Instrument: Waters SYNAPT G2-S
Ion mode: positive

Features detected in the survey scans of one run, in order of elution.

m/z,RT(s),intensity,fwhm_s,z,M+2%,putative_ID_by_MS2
387.2881,520,6.7e3,18,-,-,
613.3378,520,5.0e3,26,-,-,
445.3126,524,1.0e6,18,1,-,
489.3385,524,9.6e5,18,1,-,
533.3644,524,9.5e5,13,1,-,
401.2868,524,9.0e5,18,1,-,
577.3906,524,6.9e5,13,1,-,
357.2609,524,6.0e5,18,1,-,
621.4167,524,4.0e5,13,1,-,
546.3539,524,3.0e5,18,-,-,
313.2346,524,2.9e5,18,-,-,
528.4091,524,1.4e5,13,-,-,
549.3384,524,1.3e5,13,-,-,
572.4351,524,1.2e5,13,-,-,
593.3644,524,1.1e5,13,-,-,
505.3119,524,1.1e5,18,-,-,
616.4611,524,7.6e4,13,-,-,
511.3825,524,7.3e4,13,-,-,
637.3903,524,6.8e4,21,1,-,
461.2860,524,5.8e4,21,1,-,
508.3379,524,4.3e4,13,-,-,
335.2784,524,4.2e4,13,-,-,
269.2085,524,3.2e4,18,-,-,
599.4344,524,3.1e4,21,-,-,
417.2605,524,2.7e4,18,-,-,
133.0862,524,1.9e4,18,-,-,
177.1121,524,1.4e4,18,-,-,
195.1225,524,1.3e4,13,-,-,
708.4054,524,4.0e3,30,-,-,
285.2209,528,2.3e4,39,-,-,
215.1795,528,2.1e4,21,-,-,
175.1483,528,7.5e3,18,-,-,
240.0995,528,7.3e3,25,-,-,
530.3195,528,5.3e3,30,-,-,
690.3939,533,4.5e3,18,-,-,
496.3397,537,8.0e6,18,1,7,LPC 16:0; C24H50NO7P [M+H]+
518.3202,537,7.9e5,18,1,-,C24H50NNaO7P+
478.3281,537,4.5e5,18,1,-,
184.0736,537,3.9e5,21,1,-,
104.1071,537,1.6e5,13,-,-,
459.2469,537,6.9e4,18,-,-,
534.2940,537,6.4e4,18,-,-,
454.2915,537,4.8e4,18,-,-,
313.2733,537,2.6e4,21,-,-,
635.4317,537,2.4e4,13,-,-,
125.0001,537,1.3e4,21,-,-,
695.4304,537,4.8e3,18,-,-,
522.3540,542,1.9e6,18,1,-,LPC 18:1; C26H52NO7P [M+H]+
544.3357,542,1.6e5,18,1,-,
480.3071,542,1.5e5,14,-,-,LPE 18:1; C23H46NO7P [M+H]+
415.3020,542,4.3e4,14,-,-,
371.2764,542,3.1e4,14,-,-,
503.3538,542,2.5e4,18,-,-,
339.2891,542,2.5e4,18,-,-,
327.2502,542,1.6e4,18,-,-,
505.3471,542,1.2e4,18,-,-,
652.3795,542,9.1e3,23,-,-,
301.2157,542,8.5e3,34,-,-,
650.4005,546,9.1e4,21,1,-,
636.3849,546,4.9e4,23,-,-,
549.3726,546,2.9e4,21,-,-,
658.3674,546,1.2e4,16,-,-,
689.5563,546,9.3e3,26,1,-,
580.3590,551,3.0e5,16,1,-,
738.5030,551,2.5e4,16,1,-,
397.2938,551,2.1e4,16,-,-,
620.3531,551,1.4e4,13,-,-,
782.5208,551,1.3e4,25,-,-,
825.5530,551,8.3e3,13,-,-,
692.4105,551,6.0e3,25,-,-,
715.5102,551,4.4e3,18,-,-,
510.3540,554,4.1e5,13,-,-,
595.3790,554,8.4e4,13,1,-,
616.3569,554,5.6e4,21,1,-,
532.3358,554,4.2e4,16,1,-,
445.2874,554,2.5e4,30,1,-,
517.3694,554,2.5e4,13,-,-,
473.3434,554,2.2e4,13,-,-,
648.3838,554,2.1e4,18,-,-,
676.4156,554,1.9e4,16,-,-,
624.3853,554,1.2e4,21,-,-,
794.5622,554,1.1e4,35,1,-,
718.4268,554,7.4e3,18,-,-,
704.4097,554,6.2e3,21,-,-,
788.4617,554,5.1e3,25,-,-,
764.5203,558,4.8e5,39,1,14,PE 38:6; C43H74NO8P [M+H]+
790.5357,558,1.1e5,44,1,30,
623.5012,558,6.8e4,44,1,14,
606.3748,558,5.0e4,13,1,-,
662.4008,558,3.1e4,18,-,-,
564.3279,558,2.8e4,16,-,-,
463.3016,558,2.0e4,21,-,-,
649.5166,558,1.6e4,44,1,-,
815.6967,558,1.2e4,44,1,-,
813.6818,558,9.9e3,39,1,-,
744.5497,558,9.2e3,34,1,-,
660.3827,558,5.9e3,18,-,-,
782.6100,558,4.7e3,26,-,-,
566.3423,558,3.6e3,60,-,-,
762.4531,558,3.4e3,21,-,-,
